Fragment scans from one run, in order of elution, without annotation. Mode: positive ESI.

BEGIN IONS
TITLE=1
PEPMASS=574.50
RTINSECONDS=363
112.894 39
114.892 18
173.125 45
208.030 31
221.084 74
222.084 34
223.064 21
281.055 31
295.107 19
370.121 25
371.133 22
380.133 22
437.202 24
503.298 25
541.260 26
551.241 50
551.516 50
552.214 30
553.230 100
554.219 20
555.220 27
555.311 40
557.208 23
557.272 27
558.281 30
558.343 20
559.191 20
559.268 30
561.250 33
561.308 40
568.284 54
569.251 27
570.286 47
571.191 27
571.237 40
572.223 20
END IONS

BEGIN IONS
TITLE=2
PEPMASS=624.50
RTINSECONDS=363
112.896 7
147.067 4
149.042 6
218.119 5
221.084 25
222.083 5
266.999 12
268.005 4
281.050 17
295.107 5
355.069 77
356.070 17
357.069 17
359.076 5
369.123 5
372.104 5
400.987 7
415.037 5
416.037 5
443.157 6
600.386 6
603.280 5
607.252 6
608.216 5
608.328 5
609.320 9
610.184 100
611.185 78
612.179 52
613.188 22
614.195 9
615.240 7
616.282 5
617.223 5
617.413 16
618.409 6
END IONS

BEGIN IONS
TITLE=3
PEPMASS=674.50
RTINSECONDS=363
112.897 45
114.895 14
211.082 17
219.033 18
221.089 32
281.051 20
341.017 63
342.012 19
355.069 42
356.082 18
400.994 19
429.090 100
430.086 49
431.076 26
489.042 14
491.118 14
518.743 14
538.143 15
644.787 16
651.263 24
652.275 20
655.369 36
656.104 16
656.406 12
658.139 16
658.323 36
658.439 24
659.335 16
660.224 12
660.318 12
661.262 12
665.343 24
668.311 12
668.395 20
668.691 12
669.210 12
END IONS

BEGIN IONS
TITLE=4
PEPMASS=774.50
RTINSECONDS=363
112.893 42
114.889 5
211.088 11
219.021 5
221.080 6
248.870 8
281.042 19
282.049 7
341.016 12
355.055 29
409.119 5
415.031 10
429.089 16
430.085 11
448.650 5
492.709 11
503.097 20
563.742 18
578.921 6
590.518 6
677.679 7
690.901 10
750.336 14
750.464 21
751.361 4
758.220 64
758.262 5
758.404 14
759.218 100
760.225 70
762.218 25
764.139 14
766.432 11
769.442 7
END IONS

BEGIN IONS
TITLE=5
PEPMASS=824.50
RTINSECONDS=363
112.895 29
114.894 25
139.921 18
211.081 37
218.024 17
219.020 11
221.087 23
233.062 12
250.783 6
274.080 19
341.024 7
355.082 22
357.075 7
420.660 16
494.579 17
496.591 34
520.900 18
551.503 54
612.525 86
651.529 30
656.531 40
726.417 31
803.839 50
803.901 22
807.360 33
810.392 44
818.325 33
819.192 33
821.397 44
821.901 100
822.466 22
822.555 44
END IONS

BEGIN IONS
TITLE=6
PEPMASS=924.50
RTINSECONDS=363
112.898 41
114.896 31
197.045 11
211.084 100
222.986 17
420.677 32
429.096 40
642.477 10
736.378 31
740.292 73
748.426 21
754.841 11
852.326 34
866.323 23
868.298 34
869.290 34
875.153 11
878.239 11
884.268 11
894.211 46
906.235 75
907.248 23
909.231 23
910.220 23
910.290 52
910.352 35
910.582 12
911.421 47
912.232 58
914.319 35
914.583 12
916.297 47
919.502 35
920.401 12
922.012 82
END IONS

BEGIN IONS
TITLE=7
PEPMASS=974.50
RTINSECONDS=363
112.893 7
114.893 5
211.092 19
249.048 7
470.146 9
740.288 23
784.641 18
788.400 24
896.256 13
910.778 19
939.518 46
944.365 40
944.433 13
958.333 20
964.849 7
966.346 86
967.343 100
969.356 7
970.649 7
END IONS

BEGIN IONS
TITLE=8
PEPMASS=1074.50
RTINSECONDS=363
112.895 38
114.894 5
211.082 26
218.016 6
314.078 16
742.492 36
860.302 13
864.300 13
878.287 39
1017.311 70
1017.735 70
1054.454 100
1056.840 57
1058.535 14
1059.436 14
1064.950 43
1068.774 58
END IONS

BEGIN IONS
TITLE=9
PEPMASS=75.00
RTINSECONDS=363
53.002 15
53.040 4
55.054 7
56.049 7
57.057 3
59.049 100
60.050 13
60.080 4
61.035 17
65.036 5
69.045 15
70.063 4
72.046 2
72.083 3
END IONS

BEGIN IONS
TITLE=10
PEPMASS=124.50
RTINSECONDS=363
55.054 14
56.049 6
57.070 5
58.066 54
59.049 43
59.071 19
61.026 6
65.039 32
67.051 8
69.069 10
70.065 16
71.049 5
72.080 13
73.065 16
77.038 17
79.054 10
80.049 6
81.069 8
90.974 5
91.053 10
93.032 6
93.069 6
100.074 11
100.110 10
103.054 8
107.074 7
108.081 8
109.009 9
114.089 5
115.046 5
116.068 8
118.086 100
119.086 13
120.078 11
121.029 19
122.095 11
END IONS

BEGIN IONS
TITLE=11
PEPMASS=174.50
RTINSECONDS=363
55.053 7
59.053 11
69.069 13
70.064 19
71.059 8
73.064 10
77.037 7
79.054 8
86.095 92
87.098 8
93.068 6
97.064 8
98.059 27
103.047 9
105.069 26
115.076 7
120.079 24
125.104 12
126.090 100
127.095 8
127.122 57
128.125 7
132.102 19
133.064 28
135.045 12
138.062 19
139.069 6
143.116 11
149.023 15
155.117 7
156.102 14
157.093 6
161.091 8
162.113 13
163.053 16
166.048 8
END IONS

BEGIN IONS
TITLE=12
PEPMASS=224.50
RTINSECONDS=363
59.058 8
85.027 33
91.052 9
93.069 10
105.069 7
115.053 19
116.056 9
117.060 16
121.064 9
129.068 8
132.080 12
143.080 7
145.102 9
149.023 30
159.066 21
160.077 100
161.080 20
163.098 11
165.059 10
173.080 23
173.129 9
177.132 10
185.128 9
195.124 7
198.077 10
203.056 8
203.141 8
205.159 48
207.113 9
207.171 13
211.090 8
213.116 11
217.101 11
218.131 45
220.183 21
222.112 9
END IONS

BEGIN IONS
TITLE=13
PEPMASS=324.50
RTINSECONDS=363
103.038 7
112.898 7
124.075 9
125.006 15
130.056 20
131.069 10
133.086 8
144.078 7
151.100 7
167.063 7
173.082 6
173.129 19
175.097 15
176.048 57
177.110 9
191.121 6
195.123 11
217.102 7
219.119 8
224.097 16
246.088 6
247.114 6
270.088 19
283.164 6
301.131 20
302.155 6
302.201 11
305.130 20
307.139 9
315.149 100
316.152 20
317.098 15
317.146 6
321.105 15
321.149 15
322.152 6
END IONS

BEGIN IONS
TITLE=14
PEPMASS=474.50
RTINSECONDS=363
73.046 9
147.064 34
149.041 12
207.031 27
221.082 32
222.080 9
223.069 10
281.048 15
283.052 9
295.102 24
324.984 9
327.117 9
341.018 100
342.019 34
343.018 19
369.123 26
370.133 9
371.119 8
429.088 62
430.088 24
431.086 16
443.211 8
445.121 82
446.118 39
447.119 31
448.108 9
451.197 10
453.190 16
459.175 8
461.168 10
462.147 19
463.139 11
465.145 9
467.197 19
469.225 10
471.185 10
END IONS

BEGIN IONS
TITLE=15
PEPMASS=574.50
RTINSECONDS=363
112.894 45
147.070 36
195.111 23
221.085 71
222.085 47
295.106 21
296.099 30
321.133 18
356.073 28
370.121 29
375.149 19
387.076 20
417.151 20
493.155 22
551.216 35
551.341 29
552.202 82
552.323 71
553.239 58
555.094 23
555.243 100
556.242 35
557.333 41
558.298 70
559.266 68
560.270 74
565.276 24
565.363 24
567.272 24
568.315 24
569.190 99
569.337 18
570.199 18
571.207 42
571.697 18
572.366 18
END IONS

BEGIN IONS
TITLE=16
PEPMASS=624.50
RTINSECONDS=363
218.128 5
221.086 13
222.089 5
223.077 5
267.003 11
281.052 10
282.054 4
283.047 5
295.106 7
326.964 4
355.072 59
356.072 21
357.072 15
361.117 4
400.990 6
415.037 10
416.030 4
489.046 5
600.393 7
601.178 5
601.255 11
602.214 5
602.295 6
603.286 9
608.336 4
610.185 100
611.192 72
612.187 37
613.181 15
613.247 10
614.192 10
615.318 4
616.192 12
617.388 4
617.429 4
618.412 8
END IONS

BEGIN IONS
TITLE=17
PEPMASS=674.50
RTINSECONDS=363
112.897 17
114.892 14
221.086 30
222.081 11
249.045 11
304.745 9
318.720 12
337.140 12
341.021 48
353.124 13
355.074 70
356.068 13
357.069 22
359.021 10
377.154 13
415.040 10
429.095 100
430.087 16
431.088 32
516.247 11
595.247 12
619.266 13
653.377 34
654.389 48
655.384 63
656.318 13
656.380 17
657.364 39
658.292 17
660.725 13
662.347 13
665.358 13
667.429 9
670.307 13
END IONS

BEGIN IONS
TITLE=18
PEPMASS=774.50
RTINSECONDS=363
112.895 19
114.890 8
221.086 9
281.012 10
281.046 19
301.075 7
341.017 16
355.053 7
360.932 7
417.036 8
429.090 24
430.062 20
432.085 8
440.722 12
467.386 12
468.745 16
503.099 13
523.489 9
602.650 14
751.461 47
752.474 10
755.176 16
758.224 100
759.204 42
759.254 42
760.231 45
760.436 21
761.250 29
762.216 31
763.204 10
766.406 26
766.430 10
768.433 11
770.470 26
770.905 16
772.426 24
END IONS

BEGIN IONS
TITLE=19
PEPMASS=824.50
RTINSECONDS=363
112.894 76
114.892 26
186.819 24
211.090 100
221.086 36
281.059 10
355.070 34
416.215 18
512.557 13
520.582 14
540.574 41
626.498 82
628.497 30
645.685 60
657.596 30
766.547 33
770.391 33
772.196 33
786.392 100
802.417 50
803.389 34
803.876 51
806.631 17
810.293 51
810.615 17
813.428 68
820.366 51
821.402 51
END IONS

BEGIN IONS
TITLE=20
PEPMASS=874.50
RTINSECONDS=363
112.893 47
114.892 30
116.884 12
211.079 77
235.071 17
266.837 18
366.145 21
422.206 29
496.608 12
522.614 13
568.520 13
628.455 56
628.497 14
646.446 28
660.453 100
684.461 29
686.425 15
688.446 44
700.400 44
746.396 30
784.346 31
803.662 32
804.394 95
848.460 32
851.824 49
854.877 49
856.374 25
858.089 33
861.389 49
862.318 16
862.367 16
864.583 16
865.497 16
867.389 82
END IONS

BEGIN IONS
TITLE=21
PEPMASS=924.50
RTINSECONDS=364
112.894 17
114.892 7
211.087 18
429.090 26
483.785 16
566.912 13
712.445 24
734.575 10
740.292 19
741.289 61
852.286 5
869.326 42
877.538 16
885.929 21
887.030 11
904.385 27
905.430 38
905.948 21
906.275 100
907.246 32
908.225 54
908.326 16
908.858 21
909.309 27
909.497 11
910.281 11
911.259 32
912.783 5
915.734 27
918.274 41
918.818 16
918.938 16
919.456 27
920.432 11
922.024 49
END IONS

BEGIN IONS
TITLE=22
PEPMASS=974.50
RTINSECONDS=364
112.896 22
114.891 13
211.086 26
292.099 3
572.508 14
854.320 23
866.303 18
869.290 6
870.298 6
940.234 18
944.358 56
944.509 6
945.307 18
945.376 31
951.326 6
953.440 31
956.211 19
957.523 25
965.386 19
966.342 100
966.431 19
967.344 84
968.380 68
968.728 25
972.451 12
END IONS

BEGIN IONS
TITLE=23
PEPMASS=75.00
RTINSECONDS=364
50.016 2
51.023 8
53.002 4
53.038 4
55.018 2
55.054 5
56.048 4
57.030 3
58.031 4
59.049 100
60.045 9
60.077 3
61.032 18
62.043 2
65.040 3
69.044 10
70.062 3
71.071 2
72.045 3
72.079 6
73.065 3
END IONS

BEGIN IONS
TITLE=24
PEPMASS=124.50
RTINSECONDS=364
55.055 13
57.071 7
58.066 49
59.050 39
59.073 20
65.039 25
67.055 10
69.070 13
70.066 21
71.052 7
72.082 19
73.065 31
77.039 12
79.054 10
81.071 12
84.045 6
85.069 9
91.056 16
94.041 7
97.074 6
98.062 12
100.078 12
100.114 14
101.075 7
103.055 8
105.069 6
107.077 7
108.083 11
109.010 7
114.066 6
115.062 8
116.075 9
118.087 100
119.086 15
120.082 10
121.030 22
END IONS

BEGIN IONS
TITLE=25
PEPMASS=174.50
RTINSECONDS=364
59.053 10
69.071 13
70.066 29
71.060 11
73.064 10
77.038 8
86.097 94
91.055 9
97.067 11
98.061 33
100.076 7
103.055 12
105.070 24
120.081 30
121.028 10
121.091 8
125.108 12
126.092 100
127.094 8
127.124 70
128.126 11
132.103 23
133.065 25
134.066 8
135.045 12
135.108 8
137.084 8
138.061 15
143.120 9
149.023 16
155.118 12
156.101 21
157.097 10
162.113 22
163.057 14
166.050 13
END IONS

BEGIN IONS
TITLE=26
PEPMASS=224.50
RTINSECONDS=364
59.061 9
69.070 6
77.038 8
85.029 34
91.055 9
93.070 8
115.054 15
117.060 10
119.084 6
129.066 6
132.080 15
133.095 8
143.075 7
145.101 10
149.023 26
159.064 16
160.075 100
161.080 19
163.090 6
165.057 13
173.079 18
173.127 11
177.056 6
177.129 7
185.027 6
198.073 7
203.054 11
205.158 39
206.162 5
207.109 10
209.152 7
217.104 13
218.127 44
219.172 7
220.177 14
221.127 14
END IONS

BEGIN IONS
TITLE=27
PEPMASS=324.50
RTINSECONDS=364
98.084 17
98.983 9
102.039 10
124.076 16
125.006 29
130.055 49
131.061 21
133.088 8
144.077 11
145.059 9
149.063 11
151.097 13
163.087 17
165.102 23
173.131 30
175.098 19
176.050 76
191.123 10
195.121 16
197.926 13
211.080 8
219.125 13
224.096 18
265.157 12
270.092 20
283.159 12
301.128 24
302.197 18
305.147 16
311.131 12
315.107 11
315.153 100
316.156 18
317.112 11
321.109 16
321.148 29
END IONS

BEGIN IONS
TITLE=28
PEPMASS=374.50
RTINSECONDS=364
73.046 15
112.896 14
129.054 17
147.065 10
149.023 80
150.027 10
173.130 27
195.111 27
199.924 12
203.052 12
207.110 15
218.130 11
266.998 55
281.051 15
335.133 11
339.163 30
341.180 17
351.103 32
351.162 11
351.219 12
351.926 17
352.229 12
353.117 27
353.225 10
355.067 100
356.073 35
357.068 23
358.184 10
361.151 12
363.159 78
364.167 17
365.156 26
367.089 15
371.098 71
371.319 11
372.102 38
END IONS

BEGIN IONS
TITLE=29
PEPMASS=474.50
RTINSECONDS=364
73.046 12
147.065 26
207.033 15
221.083 41
281.050 21
295.103 19
341.015 87
342.018 27
343.015 22
369.121 30
370.121 15
371.125 10
429.084 94
430.085 30
431.090 26
443.219 12
445.117 100
446.117 45
447.121 28
447.243 14
448.114 13
450.192 13
453.191 17
454.197 10
459.163 19
461.165 18
462.145 21
463.140 11
463.196 16
464.189 14
467.148 11
467.206 20
468.210 12
469.170 13
469.226 16
470.177 10
END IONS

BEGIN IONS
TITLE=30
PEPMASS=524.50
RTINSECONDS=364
112.895 12
147.066 34
148.066 6
149.046 6
207.029 13
211.084 11
221.085 31
222.082 6
281.049 100
282.051 29
283.049 22
295.109 9
299.061 14
301.156 7
326.968 21
327.971 12
328.960 7
341.015 24
342.020 11
412.142 9
415.041 24
416.028 11
417.039 10
418.035 11
489.311 28
503.103 29
504.103 16
505.106 9
506.337 6
509.215 11
513.217 14
515.247 7
519.150 36
520.148 13
520.207 9
520.311 17
END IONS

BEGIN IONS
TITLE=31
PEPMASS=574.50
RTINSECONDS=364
112.897 81
114.893 31
173.135 25
218.133 18
221.089 35
239.098 27
281.043 40
282.066 29
295.095 21
313.162 22
489.186 22
489.312 19
505.328 22
516.308 23
551.202 70
552.217 35
552.296 23
553.245 35
556.216 35
556.340 44
557.155 56
557.227 41
558.146 23
558.270 100
559.211 47
559.249 27
559.286 41
560.143 23
560.381 18
561.295 35
566.135 29
569.218 36
570.236 41
570.347 18
571.183 74
571.249 24
END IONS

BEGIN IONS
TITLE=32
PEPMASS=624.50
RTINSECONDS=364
147.065 4
149.053 4
207.037 6
218.129 5
221.083 18
222.084 5
223.088 5
267.005 7
269.001 4
281.053 18
282.056 5
295.110 6
355.071 71
356.071 26
357.073 22
358.072 6
371.107 5
400.992 5
401.981 4
415.044 4
416.024 8
603.306 4
605.187 7
608.245 5
609.271 4
610.186 100
611.186 67
612.186 36
613.190 16
613.323 6
614.181 20
614.411 5
615.210 6
616.177 4
617.400 15
618.389 5
END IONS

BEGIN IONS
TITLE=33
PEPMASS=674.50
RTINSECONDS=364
112.895 11
211.080 14
219.027 11
221.089 40
222.080 19
282.054 11
296.101 14
304.745 13
320.708 10
341.027 34
342.020 9
343.012 9
353.108 9
355.068 31
356.070 21
429.083 85
430.087 54
431.074 14
432.083 16
449.187 8
490.074 11
627.287 13
646.529 10
652.182 24
654.389 29
655.358 100
656.350 39
656.955 10
657.230 16
660.286 16
663.440 13
664.473 13
665.318 49
667.222 23
671.247 13
671.390 10
END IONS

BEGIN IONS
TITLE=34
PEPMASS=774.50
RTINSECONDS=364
112.894 9
221.087 10
326.962 9
342.013 9
355.064 9
356.066 7
396.898 7
440.193 7
503.102 13
504.106 12
512.561 11
539.064 8
654.478 12
661.273 12
678.419 9
706.430 9
745.019 10
751.441 41
752.398 10
757.347 13
757.821 13
758.223 100
759.220 36
760.132 7
760.230 66
761.209 13
761.250 33
762.186 10
762.248 10
764.179 13
764.253 10
764.343 7
766.449 10
767.423 13
768.331 7
768.542 29
END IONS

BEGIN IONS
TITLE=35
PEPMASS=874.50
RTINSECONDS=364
112.897 40
211.083 22
304.747 33
422.213 31
558.572 18
575.488 18
577.505 32
579.537 32
586.524 18
601.512 28
603.535 19
614.497 19
686.440 30
728.428 20
748.438 31
760.364 21
774.371 26
776.337 26
794.742 21
804.374 27
822.297 54
852.298 22
852.805 22
854.390 36
855.650 22
857.468 22
857.749 50
857.873 22
858.313 19
863.043 22
863.415 33
866.324 39
867.409 100
872.324 33
872.921 22
END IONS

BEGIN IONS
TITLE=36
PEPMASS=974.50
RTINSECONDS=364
112.892 70
211.078 33
340.998 21
371.047 29
773.837 42
802.373 96
804.358 43
846.331 55
859.852 22
880.322 45
882.477 22
900.253 45
912.148 45
934.358 46
944.341 93
944.390 70
945.376 35
946.340 99
951.444 23
952.777 23
955.517 88
956.609 23
958.269 58
958.632 35
960.951 35
961.612 23
963.290 35
964.215 23
965.180 23
965.737 35
966.331 71
966.389 65
967.306 100
967.419 47
968.746 23
969.381 59
END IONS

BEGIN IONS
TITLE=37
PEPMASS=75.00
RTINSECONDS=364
50.017 4
51.023 4
52.028 3
53.002 10
53.038 10
55.053 7
56.050 5
57.035 3
58.031 3
58.065 2
58.872 2
59.049 100
60.044 10
60.850 2
61.027 8
61.039 4
65.038 10
69.045 10
70.064 5
72.080 4
END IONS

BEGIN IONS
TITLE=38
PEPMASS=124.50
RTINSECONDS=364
51.023 7
55.019 8
55.054 17
56.050 10
58.065 100
59.049 39
59.072 25
61.032 7
65.038 33
67.047 13
69.068 13
70.063 20
72.081 15
73.064 26
77.038 18
78.031 7
79.053 9
80.050 10
81.070 12
84.958 6
91.053 21
93.063 7
95.045 6
97.076 10
98.059 7
100.075 9
106.065 9
108.077 6
109.010 10
109.069 10
114.068 8
114.092 6
118.086 89
120.079 11
121.031 8
122.096 11
END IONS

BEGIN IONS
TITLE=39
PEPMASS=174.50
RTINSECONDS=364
55.054 8
59.051 8
69.069 15
70.065 27
71.060 11
73.063 9
86.095 100
91.052 9
93.063 7
97.064 14
98.060 28
103.049 7
105.069 21
107.050 9
116.069 8
120.080 27
121.028 8
125.106 17
126.091 97
127.095 9
127.122 86
129.068 8
132.101 30
133.064 32
135.043 18
135.107 7
138.063 15
143.118 18
149.021 24
155.118 13
156.102 24
157.096 15
162.112 26
163.052 19
166.052 21
170.097 8
END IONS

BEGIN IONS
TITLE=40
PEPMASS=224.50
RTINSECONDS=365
59.059 10
85.027 34
115.053 17
117.061 12
121.064 9
129.065 9
132.079 14
143.075 10
149.022 35
159.065 25
160.074 100
161.079 14
163.094 11
165.055 10
173.080 20
173.128 11
177.125 9
195.115 9
198.074 11
203.051 11
203.146 9
205.100 10
205.156 39
207.109 17
209.100 8
209.156 8
211.079 8
215.138 8
216.089 9
217.104 16
218.127 56
219.131 8
219.172 9
220.179 19
221.130 10
222.117 8
END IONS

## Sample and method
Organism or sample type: Homo sapiens
Instrument: TripleTOF 5600+
Clinical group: NASH with hepatocellular carcinoma
Method: SWATH positive mode
Material: serum
Study: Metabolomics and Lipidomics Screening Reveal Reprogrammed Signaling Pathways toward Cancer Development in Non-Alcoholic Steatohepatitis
